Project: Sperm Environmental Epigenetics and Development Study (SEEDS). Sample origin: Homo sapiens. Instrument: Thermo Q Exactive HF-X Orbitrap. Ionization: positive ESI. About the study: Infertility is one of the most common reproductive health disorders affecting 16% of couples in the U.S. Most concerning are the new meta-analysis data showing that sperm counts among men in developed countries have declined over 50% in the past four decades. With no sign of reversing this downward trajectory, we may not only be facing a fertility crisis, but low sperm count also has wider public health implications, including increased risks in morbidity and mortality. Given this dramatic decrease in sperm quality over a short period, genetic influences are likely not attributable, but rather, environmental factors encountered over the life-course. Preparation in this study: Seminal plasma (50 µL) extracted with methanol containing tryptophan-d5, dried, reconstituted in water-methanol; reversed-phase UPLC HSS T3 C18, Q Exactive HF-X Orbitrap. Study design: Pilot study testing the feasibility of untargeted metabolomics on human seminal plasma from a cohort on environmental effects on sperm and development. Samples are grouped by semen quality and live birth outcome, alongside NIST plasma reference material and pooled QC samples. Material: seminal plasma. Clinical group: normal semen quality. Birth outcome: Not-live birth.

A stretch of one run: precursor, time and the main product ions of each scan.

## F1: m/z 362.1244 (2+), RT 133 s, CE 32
m/z|Relative intensity
70.0289|1000
72.0810|167
84.0805|257
226.1193|172
274.0256|157
275.0268|486
317.1300|161
321.1120|286
330.1148|542
330.6186|169
339.1270|193
344.1181|435
344.6132|156
353.1182|289

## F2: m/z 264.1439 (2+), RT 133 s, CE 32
m/z|Relative intensity
72.0805|116
84.0805|125
86.0958|127
129.1021|409
140.1073|202
182.1176|762
186.1133|342
191.9713|138
198.1128|230
200.1277|603
218.1380|157
228.1231|793
246.1333|1000
264.1449|396

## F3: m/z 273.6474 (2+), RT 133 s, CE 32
m/z|Relative intensity
72.0809|265
84.0804|90
129.1024|1000
130.1059|45
157.0968|92
239.1508|132
240.1342|127
372.1888|94
373.1731|122
390.1980|53

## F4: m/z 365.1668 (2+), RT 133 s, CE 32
m/z|Relative intensity
70.0290|174
70.0652|1000
87.0554|507
88.0396|261
116.0707|685
184.0721|82
185.0568|182
196.0610|90
255.1128|99
272.1377|95
348.6344|80
386.2119|154
501.2415|365
616.2651|117

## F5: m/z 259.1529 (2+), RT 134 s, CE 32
m/z|Relative intensity
84.0450|809
84.0808|1000
86.0963|480
102.0547|470
129.1024|739
130.0868|577
146.0274|403
147.1130|453
159.1209|733
196.1446|541
197.1297|800
202.9128|667
213.1324|622
250.1461|766

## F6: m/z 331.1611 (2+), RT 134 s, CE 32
m/z|Relative intensity
70.0288|469
72.0809|692
84.0809|207
101.0710|149
129.1024|1000
145.0609|237
173.0556|192
226.1186|385
239.1502|206
240.1346|318
262.1397|220
372.1880|192
373.1741|309
390.1978|172

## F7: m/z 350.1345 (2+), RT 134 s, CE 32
m/z|Relative intensity
84.0808|144
226.1028|385
226.5962|202
234.6164|123
235.1070|115
247.1082|125
247.6019|94
275.1048|107
283.6157|544
284.1093|394
292.6210|592
293.1221|121
341.6233|224
350.1347|1000

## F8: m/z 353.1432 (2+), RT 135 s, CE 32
m/z|Relative intensity
70.0289|651
72.0811|471
84.0801|561
216.0621|356
226.1184|354
277.5968|327
295.1161|390
324.1618|457
330.1188|555
334.1322|406
343.1389|859
353.1413|458
435.2336|503
683.2953|1000

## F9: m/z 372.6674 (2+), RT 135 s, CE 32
m/z|Relative intensity
70.0653|118
83.0605|112
84.0444|59
84.0808|200
116.0705|76
120.0809|113
128.0827|44
129.1023|1000
222.1235|103
223.1078|50
239.1502|232
240.1341|391
272.1256|58
355.1617|42

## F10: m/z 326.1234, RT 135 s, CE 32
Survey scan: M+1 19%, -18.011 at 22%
m/z|Relative intensity
107.0492|290
119.0497|170
123.0440|226
136.0758|309
147.0456|213
165.0550|376
250.1068|333
260.0921|162
262.1080|184
278.1028|684
280.1188|324
296.1128|357
308.1125|389
326.1208|1000

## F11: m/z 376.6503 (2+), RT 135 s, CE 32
m/z|Relative intensity
70.0654|123
84.0444|212
84.0813|321
86.0969|114
110.0716|166
129.1031|205
252.0583|115
255.0446|122
296.5766|100
310.5783|102
328.1278|110
332.0981|209
376.6498|1000
501.2380|132

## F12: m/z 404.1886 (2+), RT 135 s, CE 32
m/z|Relative intensity
74.0597|443
84.0441|562
84.0810|577
101.8306|183
110.0717|323
119.0829|269
120.0811|1000
129.1025|365
130.0501|553
147.0772|533
399.9357|220
758.7645|179

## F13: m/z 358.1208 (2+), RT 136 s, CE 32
m/z|Relative intensity
70.0289|425
72.0809|242
84.0809|483
129.1024|324
278.6120|166
282.5967|193
291.6006|443
292.1012|210
300.6081|886
301.1071|204
311.0788|176
349.1156|492
349.6097|286
358.1203|1000

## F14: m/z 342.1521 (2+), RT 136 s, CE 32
m/z|Relative intensity
72.0810|346
84.0441|79
84.0807|114
101.0714|141
129.1026|343
239.1519|148
240.1329|179
262.1431|147
272.1239|91
284.6374|107
333.6386|78
342.1519|1000
373.1751|89
661.3153|241

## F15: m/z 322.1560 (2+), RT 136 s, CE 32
m/z|Relative intensity
70.0289|177
72.0808|336
84.0808|185
99.0553|84
127.0504|273
129.1023|730
226.1187|1000
227.1212|91
239.1510|114
240.1339|276
262.1385|83
372.1878|141
373.1718|363
390.1983|89

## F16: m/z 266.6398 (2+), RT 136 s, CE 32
m/z|Relative intensity
70.0653|305
72.0807|521
84.0445|668
102.0548|364
110.0714|164
112.0870|223
130.0497|162
156.0760|131
157.1076|123
183.1132|1000
184.1120|176
286.1512|441
304.1616|297
367.2072|394

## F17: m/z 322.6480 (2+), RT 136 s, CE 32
m/z|Relative intensity
70.0289|196
72.0808|338
84.0807|194
99.0553|86
127.0502|296
129.1023|789
134.0449|99
222.1231|83
226.1185|1000
227.1217|115
239.1511|119
240.1338|273
372.1864|135
373.1718|407

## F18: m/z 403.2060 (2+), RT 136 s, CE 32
m/z|Relative intensity
72.0811|263
74.0600|625
84.0443|582
84.0811|330
101.0716|149
119.0815|468
129.1029|337
130.0500|705
147.0760|1000
195.0769|156
230.1136|282
234.1087|336
403.2091|527
576.2928|195

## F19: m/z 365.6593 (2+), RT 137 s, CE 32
m/z|Relative intensity
70.0292|251
70.0653|1000
84.0445|215
87.0554|595
88.0395|267
110.0714|123
116.0707|738
185.0555|277
255.1089|104
272.1360|101
340.1206|90
386.2081|121
501.2402|360
616.2621|128

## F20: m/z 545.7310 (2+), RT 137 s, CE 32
m/z|Relative intensity
84.0444|135
84.0808|198
101.0710|105
110.0714|371
129.1023|272
167.0927|65
195.0875|130
227.0665|66
276.1547|100
472.2047|169
472.7047|73
536.7264|98
537.2240|69
545.7316|1000

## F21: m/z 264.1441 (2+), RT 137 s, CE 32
m/z|Relative intensity
84.0439|125
86.0961|161
129.1028|161
140.1066|343
164.1075|161
182.1175|1000
186.1123|561
198.1131|354
200.1276|575
218.1388|126
228.1232|959
246.1333|941
264.1454|573
283.0294|113

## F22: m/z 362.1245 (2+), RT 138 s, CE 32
m/z|Relative intensity
63.5450|241
70.0288|1000
70.9311|223
72.0809|314
84.0805|571
110.0715|628
117.2710|269
127.0514|273
129.1034|343
275.0277|353
297.2859|252
321.1099|340
330.1157|901
353.1170|347

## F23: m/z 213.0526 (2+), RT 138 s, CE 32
m/z|Relative intensity
70.0650|447
84.0444|730
88.0761|288
110.0711|575
116.0703|166
129.1392|243
130.0507|161
144.9975|1000
159.0150|181
183.9123|458
185.0282|778
194.9415|334
196.0607|204
269.0460|244

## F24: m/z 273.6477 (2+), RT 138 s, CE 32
m/z|Relative intensity
72.0808|382
84.0445|121
84.0800|122
102.0565|58
121.0291|258
129.1021|1000
157.0968|81
167.0342|181
172.0602|74
197.0430|127
239.1508|116
240.1352|156
372.1893|88
373.1733|131

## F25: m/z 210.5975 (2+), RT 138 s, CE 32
m/z|Relative intensity
56.0499|291
70.0654|423
74.0602|325
86.0967|433
110.0721|327
112.1128|354
149.9617|439
156.0766|764
164.1078|651
183.1496|330
183.9121|327
194.9410|1000
196.9210|467
229.0026|772

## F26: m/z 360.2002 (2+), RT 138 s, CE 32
m/z|Relative intensity
84.0438|210
84.0809|1000
84.0917|140
86.0967|209
110.0716|266
116.0708|129
129.1019|522
147.1131|106
167.0932|140
221.1036|123
244.1289|132
274.0295|153
351.6864|119
360.1963|406

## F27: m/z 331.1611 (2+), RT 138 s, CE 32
m/z|Relative intensity
70.0288|496
72.0809|683
84.0808|224
129.1024|1000
134.0452|144
145.0606|261
173.0560|205
226.1186|461
239.1506|202
240.1347|327
262.1379|264
372.1900|193
373.1749|397
390.1978|243

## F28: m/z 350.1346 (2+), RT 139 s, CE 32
m/z|Relative intensity
84.0806|109
110.0715|94
129.1011|99
226.1027|331
226.5974|164
235.1082|127
247.1066|114
274.6136|106
283.6167|479
284.1104|413
292.6218|543
293.1222|149
341.6218|173
350.1344|1000

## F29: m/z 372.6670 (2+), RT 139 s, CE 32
m/z|Relative intensity
70.0653|1000
84.0446|203
87.0553|386
88.0395|345
102.0551|198
116.0707|672
129.1024|151
199.0719|117
216.0974|204
326.1243|155
334.6349|101
355.6381|248
386.2146|148
501.2415|324

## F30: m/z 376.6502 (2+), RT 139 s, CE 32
m/z|Relative intensity
84.0444|957
84.0808|235
102.0551|260
110.0713|288
181.0616|157
227.0674|142
249.5992|279
252.0556|144
328.1202|219
369.6356|189
371.1331|209
376.6519|1000
378.6415|186
443.1619|192
